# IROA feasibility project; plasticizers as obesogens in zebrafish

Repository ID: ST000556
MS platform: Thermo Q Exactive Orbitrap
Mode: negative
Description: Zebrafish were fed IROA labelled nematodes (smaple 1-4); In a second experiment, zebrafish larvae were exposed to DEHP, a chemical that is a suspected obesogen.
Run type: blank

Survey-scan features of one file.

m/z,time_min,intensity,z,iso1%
239.093,10.25,5.6e3,-,-
181.087,10.27,5.2e3,-,-
198.894,10.27,5.2e3,-,-
300.902,10.27,7.6e3,-,-
100.961,10.28,6.0e3,-,-
155.072,10.28,6.1e3,-,-
213.114,10.29,5.5e3,-,-
180.030,10.30,6.7e3,-,-
281.003,10.30,1.1e4,-,-
332.000,10.30,6.7e3,-,-
259.876,10.30,5.3e3,-,-
264.012,10.32,2.1e4,-,-
88.004,10.32,6.7e3,-,-
488.894,10.32,5.1e3,-,-
218.985,10.34,4.6e3,-,-
225.113,10.37,6.1e3,-,-
219.893,10.37,7.4e3,-,-
100.961,10.38,5.4e3,-,-
92.025,10.38,1.6e4,-,-
87.008,10.39,1.2e4,-,-
449.277,10.39,1.3e4,1,17
149.994,10.39,7.1e3,-,-
439.247,10.39,5.5e3,-,-
144.943,10.39,4.9e3,-,-
226.967,10.41,6.1e3,-,-
96.960,10.41,1.6e4,-,-
211.098,10.43,9.7e3,-,-
119.010,10.44,5.1e3,-,-
94.925,10.45,4.8e3,-,-
237.111,10.46,7.9e3,-,-
378.919,10.46,2.1e4,-,-
219.893,10.47,7.0e3,-,-
439.247,10.49,1.6e4,1,14
171.103,10.50,8.6e3,-,-
92.007,10.52,2.6e4,-,-
116.928,10.52,7.1e3,-,-
442.893,10.53,6.8e3,-,-
153.007,10.53,5.1e3,-,-
182.091,10.54,5.3e3,-,-
576.863,10.54,4.9e3,-,-
296.890,10.54,4.6e3,-,-
329.233,10.54,7.8e3,-,-
236.018,10.55,6.3e3,-,-
160.976,10.56,5.3e3,-,-
164.836,10.56,4.8e3,-,-
173.118,10.56,9.1e3,-,-
120.057,10.56,6.7e3,-,-
510.880,10.56,4.7e3,-,-
112.999,10.56,2.0e4,-,-
92.007,10.57,2.5e4,-,-
439.246,10.60,1.3e4,-,-
91.030,10.60,5.2e3,-,-
210.040,10.61,2.0e4,-,-
80.974,10.62,1.3e4,-,-
436.877,10.63,5.7e3,-,-
243.946,10.63,5.1e3,-,-
240.911,10.64,5.2e3,-,-
112.989,10.64,1.2e4,-,-
508.876,10.64,5.7e3,-,-
75.008,10.65,4.9e3,-,-
169.087,10.65,1.3e4,-,-
267.087,10.65,5.2e3,-,-
572.850,10.65,4.6e3,-,-
91.030,10.67,4.5e3,-,-
94.980,10.67,6.6e3,-,-
420.906,10.67,4.6e3,-,-
508.876,10.69,5.4e3,-,-
504.866,10.69,4.5e3,-,-
141.092,10.70,5.4e3,-,-
582.882,10.72,7.6e3,-,-
442.893,10.72,6.3e3,-,-
92.007,10.73,2.3e4,-,-
121.944,10.73,6.1e3,-,-
172.868,10.74,6.3e3,-,-
259.875,10.74,4.9e3,-,-
227.129,10.75,6.8e3,-,-
109.041,10.75,5.2e3,-,-
90.981,10.75,4.6e3,-,-
112.989,10.76,1.1e4,-,-
225.150,10.77,1.4e4,-,-
112.953,10.78,4.9e3,-,-
159.980,10.78,4.7e3,-,-
219.893,10.80,6.8e3,-,-
87.008,10.80,9.5e3,-,-
164.836,10.81,4.6e3,-,-
556.882,10.82,4.5e3,-,-
169.087,10.84,8.1e3,-,-
489.106,10.85,9.4e3,-,-
130.984,10.86,4.5e3,-,-
446.907,10.86,1.3e4,-,-
198.894,10.86,5.3e3,-,-
178.842,10.86,4.6e3,-,-
588.897,10.90,5.0e3,-,-
431.229,10.90,6.7e3,-,-
126.881,10.90,5.3e3,-,-
226.966,10.92,4.8e3,-,-
309.170,10.93,8.7e3,-,-
113.016,10.93,5.0e3,-,-
365.210,10.95,7.9e3,-,-
397.222,10.96,3.5e4,1,21
387.193,10.96,5.9e3,-,-
112.999,10.97,1.8e4,-,-
465.208,10.97,7.2e3,-,-
93.008,10.97,1.3e4,-,-
92.007,10.98,2.7e4,-,-
120.057,10.99,6.8e3,-,-
301.166,10.99,4.8e3,-,-
240.911,10.99,4.6e3,-,-
251.126,11.00,5.8e3,-,-
229.144,11.01,3.3e4,1,15
207.102,11.01,6.0e3,-,-
178.842,11.02,5.4e3,-,-
112.989,11.03,1.4e4,-,-
80.974,11.03,1.2e4,-,-
431.229,11.04,5.2e3,-,-
83.036,11.05,7.0e3,-,-
436.877,11.05,4.6e3,-,-
192.929,11.06,4.9e3,-,-
78.958,11.07,6.2e3,-,-
439.247,11.07,1.2e4,-,-
176.936,11.07,6.9e3,-,-
121.944,11.07,6.3e3,-,-
144.992,11.08,5.4e3,-,-
397.222,11.08,3.4e4,1,23
365.210,11.08,7.9e3,-,-
82.971,11.08,6.5e3,-,-
96.960,11.09,1.5e4,-,-
87.008,11.09,1.2e4,-,-
465.207,11.09,1.0e4,-,-
198.894,11.09,5.1e3,-,-
152.035,11.09,5.2e3,-,-
449.277,11.10,3.6e4,1,28
403.270,11.10,9.6e3,-,-
133.026,11.10,4.5e3,-,-
172.868,11.11,6.2e3,-,-
88.988,11.11,7.9e3,-,-
215.165,11.11,7.7e3,-,-
146.923,11.11,5.9e3,-,-
117.020,11.11,4.8e3,-,-
179.071,11.12,9.8e3,-,-
116.928,11.12,7.5e3,-,-
180.079,11.13,5.9e3,-,-
91.030,11.13,5.2e3,-,-
98.024,11.13,4.7e3,-,-
112.989,11.14,1.2e4,-,-
100.004,11.14,7.2e3,-,-
128.959,11.14,6.7e3,-,-
88.988,11.15,6.5e3,-,-
219.893,11.15,5.9e3,-,-
285.065,11.16,9.5e3,-,-
240.059,11.17,2.4e4,-,-
223.028,11.17,1.5e4,-,-
275.037,11.17,5.1e3,-,-
241.055,11.17,1.7e4,-,-
106.041,11.19,2.6e4,-,-
92.025,11.19,1.9e4,-,-
197.020,11.20,1.1e4,-,-
94.925,11.20,4.8e3,-,-
281.003,11.20,1.3e4,-,-
197.991,11.20,5.3e3,-,-
237.074,11.21,1.9e4,-,-
297.992,11.21,5.4e3,-,-
125.097,11.22,2.0e4,-,-
211.135,11.22,7.2e3,-,-
144.943,11.22,5.4e3,-,-
91.029,11.22,4.7e3,-,-
96.960,11.24,1.6e4,-,-
89.024,11.24,1.1e4,-,-
219.893,11.26,5.7e3,-,-
130.041,11.26,4.8e3,-,-
227.129,11.28,3.5e4,1,18
119.036,11.28,4.5e3,-,-
144.992,11.29,6.1e3,-,-
514.895,11.30,1.0e4,-,-
219.893,11.30,6.8e3,-,-
112.999,11.30,1.8e4,-,-
199.098,11.31,8.2e3,-,-
187.134,11.32,4.5e3,-,-
92.007,11.33,2.4e4,-,-
190.948,11.33,1.1e4,-,-
188.951,11.33,1.6e4,-,-
112.989,11.33,1.0e4,-,-
182.896,11.36,4.9e3,-,-
91.030,11.37,5.9e3,-,-
650.864,11.38,5.0e3,-,-
80.974,11.39,1.1e4,-,-
87.008,11.39,1.1e4,-,-
152.035,11.39,7.4e3,-,-
329.233,11.41,1.8e4,1,19
221.082,11.42,6.0e3,-,-
436.877,11.43,5.5e3,-,-
94.925,11.44,6.1e3,-,-
315.181,11.45,1.9e4,1,12
91.030,11.45,5.7e3,-,-
80.974,11.46,1.3e4,-,-
155.108,11.49,5.6e3,-,-
248.981,11.50,2.0e4,-,-
126.881,11.50,5.4e3,-,-
112.989,11.51,1.3e4,-,-
624.871,11.52,4.8e3,-,-
